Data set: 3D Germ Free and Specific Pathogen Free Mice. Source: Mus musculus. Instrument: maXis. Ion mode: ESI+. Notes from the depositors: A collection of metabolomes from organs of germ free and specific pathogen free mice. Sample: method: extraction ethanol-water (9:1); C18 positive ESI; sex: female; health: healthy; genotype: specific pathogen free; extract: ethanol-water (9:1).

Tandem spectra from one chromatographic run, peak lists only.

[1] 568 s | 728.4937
- MAIN PEAKS, above 25% of base peak: 685.4353, 686.4371, 687.4428, 728.4999
- OTHER PEAKS, below 25%: 117.0921, 139.0796, 152.8220, 157.1034, 157.1203, 177.1168, 184.0733, 207.1293, 215.1434, 233.1751, 244.1698, 361.2675, 445.2734, 484.2930, 546.4222, 677.4586, 686.2620, 689.4336

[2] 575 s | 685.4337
- MAIN PEAKS, above 25% of base peak: 685.4332
- OTHER PEAKS, below 25%: 115.0733, 131.0341, 132.9869, 133.0854, 140.0187, 162.0442, 162.9032, 184.0751, 190.8985, 205.1113, 264.3047, 265.2622, 282.2763, 381.0409, 429.4923, 496.3217, 508.1580, 552.3292, 609.4108, 683.4180, 683.4547

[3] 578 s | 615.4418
- MAIN PEAKS, above 25% of base peak: 615.4429
- OTHER PEAKS, below 25%: 87.0473, 95.0839, 111.1181, 133.0900, 165.0208, 166.1156, 167.0803, 191.0632, 227.1325, 281.2332, 295.1490, 312.2899, 334.2806, 370.7202, 387.2472, 409.6760, 503.3210, 505.4460, 523.2756, 588.4289, 611.8759

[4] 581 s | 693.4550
- MAIN PEAKS, above 25% of base peak: 505.3458, 691.4894, 693.4521
- OTHER PEAKS, below 25%: 125.0980, 173.0608, 184.0730, 193.0828, 211.1046, 261.1763, 266.2637, 279.0808, 322.1772, 437.2155, 438.2028, 438.2388, 454.2820, 506.3586, 607.4068, 689.6219, 690.4462, 690.6343, 691.4432

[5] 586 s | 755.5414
- MAIN PEAKS, above 25% of base peak: 157.1227, 175.1342, 184.0738, 186.1228, 215.1454, 233.1718, 273.1882, 302.2023, 663.4602
- OTHER PEAKS, below 25%: 135.1136, 155.0540, 157.0978, 159.1349, 175.1540, 225.0705, 264.1787, 270.2228, 407.3023, 467.3739, 479.2797, 487.3177, 599.5143

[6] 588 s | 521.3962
- MAIN PEAKS, above 25% of base peak: 521.3956
- OTHER PEAKS, below 25%: 97.1224, 113.0587, 125.0004, 137.1337, 155.0813, 163.1141, 184.0707, 190.8905, 195.0352, 209.0219, 297.1987, 299.8158, 357.2132, 411.2072, 439.3787, 463.3688, 465.8325, 474.3878, 519.3824, 519.4277, 519.4866

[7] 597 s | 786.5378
- MAIN PEAKS, above 25% of base peak: 184.0742, 185.0807, 244.1678
- OTHER PEAKS, below 25%: 87.0486, 125.1048, 175.1350, 178.1315, 186.1227, 200.1261, 214.1396, 253.8432, 284.8121, 287.2057, 306.2798, 605.5558, 649.5112, 782.5600, 784.0202, 784.0591, 784.4990, 784.5839, 786.5356

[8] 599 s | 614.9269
- MAIN PEAKS, above 25% of base peak: 87.0439, 89.0557, 130.1689, 157.1234, 177.1169, 178.1236, 183.2081, 203.1266, 206.1395, 215.1632, 273.2048, 284.7552, 305.8730, 314.1187, 371.2916, 397.9453, 445.3239, 487.4568, 606.7153, 611.3878, 611.8883, 612.3947

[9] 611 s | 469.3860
- MAIN PEAKS, above 25% of base peak: 469.3847
- OTHER PEAKS, below 25%: 96.0732, 116.0521, 120.9837, 137.1266, 162.9109, 162.9997, 174.9777, 181.0778, 213.1690, 227.2377, 268.1680, 275.1069, 284.8085, 296.2090, 302.8314, 343.2189, 389.8220, 390.4070, 403.6796, 441.2095, 467.3007

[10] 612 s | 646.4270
- MAIN PEAKS, above 25% of base peak: 146.9136, 157.1228, 206.1377, 260.1045, 264.2657, 293.2026, 341.2551, 630.6094, 646.4225
- OTHER PEAKS, below 25%: 123.0389, 200.1175, 229.1505, 233.1731, 319.2085, 470.7188, 481.3052, 488.3125, 543.3641, 565.0155, 631.6731, 642.9490, 644.4368

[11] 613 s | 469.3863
- MAIN PEAKS, above 25% of base peak: 469.3846
- OTHER PEAKS, below 25%: 109.0638, 144.0628, 162.9058, 195.1211, 209.1941, 233.0578, 239.1451, 250.0912, 270.8275, 284.2016, 285.2850, 285.3085, 285.8090, 294.3166, 354.8236, 383.9687, 406.3278, 466.5403, 467.3091, 467.3669, 467.5363

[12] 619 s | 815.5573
- MAIN PEAKS, above 25% of base peak: 184.0717, 815.5538
- OTHER PEAKS, below 25%: 87.0457, 117.0907, 118.0954, 139.0748, 156.0977, 186.1254, 203.1320, 213.9882, 215.1427, 233.1753, 273.1909, 287.6840, 299.2066, 336.1808, 360.7457, 418.2873, 421.2440, 447.3308, 505.2053, 564.5005
